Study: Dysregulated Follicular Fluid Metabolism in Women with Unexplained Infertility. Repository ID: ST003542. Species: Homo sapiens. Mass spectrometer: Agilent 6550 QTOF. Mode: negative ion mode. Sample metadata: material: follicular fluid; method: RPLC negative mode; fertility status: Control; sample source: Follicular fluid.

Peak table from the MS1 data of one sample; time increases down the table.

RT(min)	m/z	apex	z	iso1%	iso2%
12.78	458.9985	1.4e3	-	-	-
12.87	785.6367	4.0e3	1	62	-
12.87	875.6585	3.7e3	1	46	-
12.96	862.6531	3.2e3	-	-	-
12.96	873.6568	2.6e3	-	-	-
13.03	643.2296	2.3e3	-	-	-
13.03	889.5823	2.0e3	-	-	-
13.12	863.6507	6.3e3	1	43	48
13.12	879.5668	4.1e3	-	-	-
13.12	917.6214	3.0e3	-	-	-
13.12	391.2754	2.1e3	-	-	-
13.21	881.5690	3.2e3	-	-	-
13.30	965.5492	3.1e3	-	-	-
13.37	893.5845	2.8e3	-	-	-
13.37	967.5564	2.8e3	-	-	-
13.37	544.8322	2.4e3	-	-	-
13.37	540.8379	2.0e3	-	-	-
13.45	423.3169	3.0e3	-	-	-
13.45	212.9921	2.5e3	-	-	-
13.52	112.9817	4.0e3	-	-	-
13.60	272.9887	4.0e3	-	-	-
13.60	514.9997	3.6e3	-	-	-
13.60	196.9927	3.1e3	-	-	-
13.60	164.9923	2.8e3	-	-	-
13.60	542.8348	2.8e3	-	-	-
13.60	785.0082	2.7e3	-	-	-
13.60	634.9963	2.7e3	-	-	-
13.69	234.9928	3.0e3	-	-	-
13.69	845.0108	2.4e3	-	-	-
13.69	939.0107	2.2e3	-	-	-
13.69	933.0075	2.0e3	-	-	-
13.77	433.2260	2.9e3	-	-	-
13.77	367.2549	2.2e3	-	-	-
13.77	947.0116	2.0e3	-	-	-
13.77	965.0101	1.9e3	-	-	-
13.85	850.5467	5.4e3	-	-	-
13.85	290.9890	4.4e3	-	-	-
13.85	583.2438	4.2e3	-	-	-
13.85	273.0087	2.6e3	-	-	-
13.85	903.0086	2.2e3	-	-	-
13.85	505.3016	2.2e3	-	-	-
13.85	223.0145	2.1e3	-	-	-
13.93	852.5576	4.5e3	-	-	-
13.93	530.9939	4.5e3	-	-	-
13.93	648.9987	3.1e3	-	-	-
13.93	806.5540	3.1e3	-	-	-
14.02	742.5242	7.4e3	-	-	-
14.02	191.0125	4.7e3	-	-	-
14.11	386.9921	4.7e3	-	-	-
14.11	270.9752	3.7e3	-	-	-
14.11	238.9878	3.0e3	-	-	-
14.20	552.9962	3.6e3	-	-	-
14.29	841.5186	4.5e3	-	-	-
14.29	444.9951	4.0e3	-	-	-
14.29	743.5268	3.4e3	-	-	-
14.29	208.9880	2.7e3	-	-	-
14.29	776.5241	2.3e3	-	-	-
14.37	290.9995	4.4e3	-	-	-
14.37	218.9830	3.9e3	-	-	-
14.37	190.9895	3.8e3	-	-	-
14.37	230.9985	3.7e3	-	-	-
14.37	417.0625	2.6e3	-	-	-
14.46	877.4858	2.6e3	-	-	-
14.46	799.0048	2.6e3	-	-	-
14.46	188.9936	2.5e3	-	-	-
14.46	927.0107	2.1e3	-	-	-
14.54	770.5471	3.2e3	-	-	-
14.54	882.5293	2.0e3	-	-	-
14.63	843.5294	4.5e3	-	-	-
14.63	766.5217	4.1e3	1	51	-
14.63	910.4336	3.4e3	-	-	-
14.63	868.5419	3.2e3	-	-	-
14.63	847.0067	2.6e3	-	-	-
14.63	800.5213	2.4e3	-	-	-
14.72	876.4803	4.6e3	-	-	-
14.72	778.5347	3.0e3	-	-	-
14.72	860.5055	2.8e3	-	-	-
14.72	938.4581	2.4e3	-	-	-
14.72	745.5364	2.3e3	-	-	-
14.80	496.9949	4.1e3	-	-	-
14.80	250.9924	3.3e3	-	-	-
14.80	241.0019	2.9e3	-	-	-
14.80	904.5058	2.8e3	-	-	-
14.80	936.4511	2.6e3	-	-	-
14.80	858.6031	2.3e3	-	-	-
14.80	965.0089	2.1e3	-	-	-
14.80	943.0097	2.1e3	-	-	-
14.88	167.0146	2.4e3	-	-	-
14.88	917.0087	2.3e3	-	-	-
14.88	156.8910	2.3e3	-	-	-
14.88	913.0079	2.0e3	-	-	-
14.88	937.0074	1.9e3	-	-	-
14.88	953.0092	1.9e3	-	-	-
14.99	878.4986	6.6e3	1	54	-
14.99	797.5261	4.8e3	-	-	-
14.99	853.4787	3.9e3	-	-	-
14.99	234.9908	3.1e3	-	-	-
14.99	238.9916	3.1e3	-	-	-
14.99	947.0100	2.0e3	-	-	-
15.07	240.9870	5.6e3	-	-	-
15.07	290.9824	5.6e3	-	-	-
15.07	428.9899	4.7e3	-	-	-
15.07	874.4729	3.3e3	-	-	-
15.07	870.5475	3.1e3	-	-	-
15.07	206.9920	2.9e3	-	-	-
15.07	877.0059	2.3e3	-	-	-
15.07	933.0098	2.0e3	-	-	-
15.07	955.0105	1.9e3	-	-	-
15.16	768.5255	3.9e3	-	-	-
15.16	270.9958	3.7e3	-	-	-
15.16	783.0060	2.8e3	-	-	-
15.16	902.4960	2.7e3	-	-	-
15.24	344.9901	5.1e3	-	-	-
15.24	880.5078	4.3e3	1	55	-
15.24	616.9976	3.5e3	-	-	-
15.24	909.0087	2.5e3	-	-	-
15.24	859.5174	2.1e3	-	-	-
15.24	927.0053	2.1e3	-	-	-
15.33	848.5646	5.9e3	-	-	-
15.33	426.9915	4.5e3	-	-	-
15.33	717.0020	3.0e3	-	-	-
15.33	887.0079	2.4e3	-	-	-
15.41	805.5593	7.5e3	-	-	-
15.41	856.5784	6.2e3	-	-	-
15.41	919.0073	2.3e3	-	-	-
15.41	929.0094	2.1e3	-	-	-
15.49	222.9923	4.1e3	-	-	-
15.49	744.5372	3.3e3	-	-	-
15.49	983.0107	2.0e3	-	-	-
15.49	949.0097	2.0e3	-	-	-
15.67	460.9921	4.6e3	-	-	-
15.77	662.9993	3.5e3	-	-	-
15.77	574.4855	2.3e3	-	-	-
15.85	912.4428	2.6e3	-	-	-
15.85	908.4318	2.5e3	-	-	-
15.85	957.0109	2.0e3	-	-	-
16.12	130.8845	4.2e3	-	-	-
16.12	241.0019	3.0e3	-	-	-
16.12	154.9224	2.2e3	-	-	-
16.20	246.9913	5.1e3	-	-	-
16.20	196.9967	2.9e3	-	-	-
16.29	128.8875	4.3e3	-	-	-
16.29	206.9843	2.9e3	-	-	-
16.29	905.5724	2.9e3	-	-	-
16.29	206.9995	2.6e3	-	-	-
16.29	907.5825	2.5e3	-	-	-
16.38	170.8276	2.6e3	-	-	-
16.47	158.8417	7.4e3	-	-	-
16.47	822.6151	5.3e3	-	-	-
16.47	168.8289	3.1e3	-	-	-
16.47	207.8309	3.1e3	-	-	-
16.47	206.9922	2.8e3	-	-	-
16.55	793.5830	5.0e3	-	-	-
16.55	846.6181	4.9e3	-	-	-
16.55	833.6085	3.4e3	-	-	-
16.63	378.9876	7.3e3	-	-	-
16.63	258.9898	5.8e3	-	-	-
16.63	270.9819	5.2e3	-	-	-
16.63	446.9918	4.9e3	-	-	-
16.63	269.8316	2.7e3	-	-	-
16.71	456.9912	7.7e3	-	-	-
16.71	388.9898	7.7e3	-	-	-
16.71	312.9887	7.7e3	-	-	-
16.71	178.9885	7.6e3	-	-	-
16.71	272.9907	7.6e3	-	-	-
16.71	364.9889	7.5e3	-	-	-
16.71	482.9942	7.5e3	-	-	-
16.71	284.9890	7.5e3	-	-	-
16.71	522.9923	7.5e3	-	-	-
16.71	462.9930	7.5e3	-	-	-
16.71	554.9942	7.4e3	-	-	-
16.71	346.9880	7.4e3	-	-	-
16.71	600.9953	7.3e3	-	-	-
16.71	186.9922	7.3e3	-	-	-
16.71	384.9892	7.2e3	-	-	-
16.71	480.9923	7.2e3	-	-	-
16.71	572.9923	7.2e3	-	-	-
16.71	458.9906	7.2e3	-	-	-
16.71	536.9951	7.2e3	-	-	-
16.71	618.9976	7.1e3	-	-	-
16.71	518.9940	7.1e3	-	-	-
16.71	564.9963	7.1e3	-	-	-
16.71	410.9889	7.1e3	-	-	-
16.71	448.9908	7.0e3	-	-	-
16.71	442.9897	7.0e3	-	-	-
16.71	514.9952	7.0e3	-	-	-
16.71	470.9912	7.0e3	-	-	-
16.71	492.9918	7.0e3	-	-	-
16.71	474.9911	6.9e3	-	-	-
16.71	582.9975	6.9e3	-	-	-
16.71	498.9903	6.9e3	-	-	-
16.71	488.9913	6.9e3	-	-	-
16.71	402.9890	6.8e3	-	-	-
16.71	414.9898	6.8e3	-	-	-
16.71	568.9961	6.8e3	-	-	-
16.71	512.9940	6.7e3	-	-	-
16.71	370.9897	6.7e3	-	-	-
16.71	478.9927	6.7e3	-	-	-
16.71	464.9924	6.7e3	-	-	-
16.71	586.9957	6.6e3	-	-	-
16.71	566.9946	6.6e3	-	-	-
16.71	426.9840	6.6e3	-	-	-
16.71	530.9875	6.5e3	-	-	-
16.71	476.9933	6.5e3	-	-	-
16.71	636.9965	6.5e3	-	-	-
16.71	452.9890	6.4e3	-	-	-
16.71	320.9857	6.4e3	-	-	-
16.71	252.9864	6.4e3	-	-	-
16.71	460.9874	6.3e3	-	-	-
16.71	506.9925	6.3e3	-	-	-
16.71	580.9949	6.3e3	-	-	-
16.71	466.9910	6.3e3	-	-	-
16.71	494.9944	6.3e3	-	-	-
16.71	668.9989	6.3e3	-	-	-
16.71	594.9968	6.2e3	-	-	-
16.71	544.9961	6.2e3	-	-	-
16.71	632.9996	6.2e3	-	-	-
16.71	678.9992	6.2e3	-	-	-
16.71	510.9926	6.2e3	-	-	-
16.71	508.9920	6.1e3	-	-	-
16.71	604.9947	6.1e3	-	-	-
16.71	614.9978	6.1e3	-	-	-
16.71	588.9966	6.1e3	-	-	-
16.71	686.9964	6.1e3	-	-	-
16.71	596.9974	6.0e3	-	-	-
16.71	646.9996	6.0e3	-	-	-
16.71	540.9934	6.0e3	-	-	-
16.71	484.9910	6.0e3	-	-	-
16.71	444.9917	5.9e3	-	-	-
16.71	683.0009	5.9e3	-	-	-
16.71	296.9893	5.9e3	-	-	-
16.71	650.9999	5.9e3	-	-	-
16.71	578.9969	5.9e3	-	-	-
16.71	260.9887	5.9e3	-	-	-
16.71	546.9952	5.9e3	-	-	-
16.71	664.9984	5.9e3	-	-	-
16.71	622.9966	5.8e3	-	-	-
16.71	524.9923	5.8e3	-	-	-
16.71	697.0009	5.7e3	-	-	-
16.71	214.9883	5.7e3	-	-	-
16.71	718.9997	5.6e3	-	-	-
16.71	628.9989	5.6e3	-	-	-
16.71	576.9966	5.6e3	-	-	-
16.71	309.1650	5.6e3	-	-	-
16.71	534.9923	5.6e3	-	-	-
16.71	528.9942	5.6e3	-	-	-
16.71	562.9959	5.6e3	-	-	-
16.71	182.9843	5.6e3	-	-	-
16.71	644.9985	5.6e3	-	-	-
16.71	542.9940	5.6e3	-	-	-
16.71	654.9973	5.5e3	-	-	-
16.71	610.9989	5.5e3	-	-	-
16.71	256.9866	5.5e3	-	-	-
16.71	606.9970	5.5e3	-	-	-
16.71	548.9935	5.5e3	-	-	-
16.71	570.9967	5.5e3	-	-	-
16.71	592.9970	5.5e3	-	-	-
16.71	715.0020	5.4e3	-	-	-
16.71	747.0027	5.4e3	-	-	-
16.71	552.9906	5.4e3	-	-	-
16.71	516.9934	5.4e3	-	-	-
16.71	640.9977	5.4e3	-	-	-
16.71	713.0004	5.4e3	-	-	-
16.71	616.9927	5.4e3	-	-	-
16.71	502.9920	5.3e3	-	-	-
16.71	660.9990	5.3e3	-	-	-
16.71	751.0025	5.3e3	-	-	-
16.71	590.9966	5.3e3	-	-	-
16.71	729.0011	5.3e3	-	-	-
16.71	174.9508	5.3e3	-	-	-
16.71	695.0000	5.3e3	-	-	-
16.71	701.0003	5.3e3	-	-	-
16.71	777.0026	5.3e3	-	-	-
16.71	691.0010	5.3e3	-	-	-
16.71	190.9896	5.3e3	-	-	-
16.71	560.9959	5.3e3	-	-	-
16.71	612.9969	5.3e3	-	-	-
16.71	793.0031	5.2e3	-	-	-
16.71	166.9886	5.2e3	-	-	-
16.71	574.9960	5.2e3	-	-	-
16.71	704.9995	5.2e3	-	-	-
16.71	526.9946	5.2e3	-	-	-
16.71	232.9969	5.2e3	-	-	-
16.71	698.9986	5.1e3	-	-	-
16.71	140.9911	5.1e3	-	-	-
16.71	733.0018	5.1e3	-	-	-
16.71	288.9917	5.1e3	-	-	-
16.71	642.9986	5.1e3	-	-	-
16.71	693.0005	5.0e3	-	-	-
16.71	538.9937	5.0e3	-	-	-
16.71	769.0019	5.0e3	-	-	-
16.71	626.9992	5.0e3	-	-	-
16.71	689.0000	5.0e3	-	-	-
16.71	584.9952	5.0e3	-	-	-
16.71	556.9956	4.9e3	-	-	-
16.71	638.9981	4.9e3	-	-	-
16.71	666.9990	4.9e3	-	-	-
16.71	198.9874	4.9e3	-	-	-
16.71	558.9951	4.9e3	-	-	-
16.71	624.9976	4.9e3	-	-	-
16.71	703.0017	4.9e3	-	-	-
16.71	602.9967	4.8e3	-	-	-
16.71	598.9965	4.8e3	-	-	-
16.71	212.9927	4.8e3	-	-	-
16.71	520.9930	4.8e3	-	-	-
16.71	659.0001	4.8e3	-	-	-
16.71	620.9975	4.8e3	-	-	-
16.71	761.0020	4.8e3	-	-	-
16.71	656.9986	4.8e3	-	-	-
16.71	680.9975	4.7e3	-	-	-
16.71	677.0001	4.7e3	-	-	-
16.71	608.9980	4.7e3	-	-	-
16.71	737.0005	4.7e3	-	-	-
16.71	725.0020	4.7e3	-	-	-
16.71	743.0021	4.7e3	-	-	-
16.71	630.9977	4.6e3	-	-	-
16.71	675.0005	4.6e3	-	-	-
16.71	672.9988	4.6e3	-	-	-
16.71	711.0017	4.6e3	-	-	-
16.71	730.9995	4.6e3	-	-	-
16.71	765.0034	4.6e3	-	-	-
16.71	787.0026	4.6e3	-	-	-
16.71	685.0011	4.6e3	-	-	-
16.71	727.0015	4.6e3	-	-	-
16.71	773.0024	4.5e3	-	-	-
16.71	795.0030	4.5e3	-	-	-
16.71	670.9996	4.5e3	-	-	-
16.71	779.0037	4.5e3	-	-	-
16.71	759.0037	4.5e3	-	-	-
16.71	797.0050	4.4e3	-	-	-
16.71	805.0041	4.4e3	-	-	-
16.71	210.9927	4.4e3	-	-	-
16.71	755.0020	4.4e3	-	-	-
16.71	709.0018	4.4e3	-	-	-
16.71	735.0014	4.4e3	2	97	-
16.71	835.5178	4.4e3	-	-	-
16.71	833.0062	4.4e3	2	134	-
16.71	208.9970	4.4e3	-	-	-
16.71	652.9990	4.4e3	-	-	-
16.71	707.0019	4.4e3	-	-	-
16.71	789.0031	4.4e3	-	-	-
16.71	825.0053	4.4e3	-	-	-
16.71	782.9998	4.4e3	-	-	-
16.71	801.0035	4.4e3	-	-	-
16.71	819.0049	4.3e3	-	-	-
16.71	829.0042	4.3e3	-	-	-
16.71	741.0028	4.3e3	-	-	-
16.71	763.0015	4.3e3	-	-	-
16.71	739.0017	4.3e3	-	-	-
16.71	851.0046	4.3e3	-	-	-
16.71	634.9974	4.3e3	-	-	-
16.71	721.0012	4.2e3	-	-	-
16.71	202.9886	4.2e3	-	-	-
16.71	843.0055	4.2e3	-	-	-
16.71	791.0034	4.2e3	-	-	-
16.71	809.0050	4.2e3	-	-	-
16.71	807.0035	4.2e3	-	-	-
16.71	821.0045	4.2e3	-	-	-
16.71	781.0033	4.1e3	-	-	-
16.71	745.0015	4.1e3	-	-	-
16.71	775.0036	4.1e3	-	-	-
16.71	757.0028	4.1e3	-	-	-
16.71	723.0015	4.1e3	-	-	-
16.71	813.0036	4.1e3	-	-	-
16.71	753.0030	4.1e3	-	-	-
16.71	716.9937	4.0e3	-	-	-
16.71	841.0060	4.0e3	-	-	-
16.71	815.0048	4.0e3	-	-	-
16.71	238.9894	4.0e3	-	-	-
16.71	827.0041	3.9e3	-	-	-
16.71	749.0015	3.9e3	-	-	-
16.71	767.0024	3.9e3	-	-	-
16.71	811.0038	3.9e3	-	-	-
16.71	176.9928	3.9e3	-	-	-
16.71	152.9920	3.9e3	-	-	-
16.71	889.0066	3.8e3	-	-	-
16.71	901.0056	3.8e3	-	-	-
16.71	888.5362	3.8e3	-	-	-
16.71	865.0058	3.8e3	-	-	-
16.71	765.5499	3.8e3	-	-	-
16.71	839.0048	3.8e3	-	-	-
16.71	855.0064	3.8e3	-	-	-
16.71	174.9939	3.7e3	-	-	-
16.71	823.0050	3.7e3	-	-	-
16.71	883.0059	3.7e3	-	-	-
16.71	835.0056	3.7e3	-	-	-
16.71	771.0032	3.7e3	-	-	-
16.71	132.9863	3.7e3	-	-	-
16.71	863.0057	3.7e3	-	-	-
16.71	845.0035	3.7e3	-	-	-
16.71	831.0046	3.7e3	-	-	-
16.71	798.9960	3.7e3	-	-	-
16.71	785.0024	3.7e3	-	-	-
16.71	837.0049	3.7e3	-	-	-
16.71	897.0089	3.6e3	-	-	-
16.71	877.0033	3.6e3	-	-	-
16.71	803.0045	3.6e3	-	-	-
16.71	895.0052	3.6e3	-	-	-
16.71	861.0063	3.5e3	-	-	-
16.71	873.0074	3.5e3	-	-	-
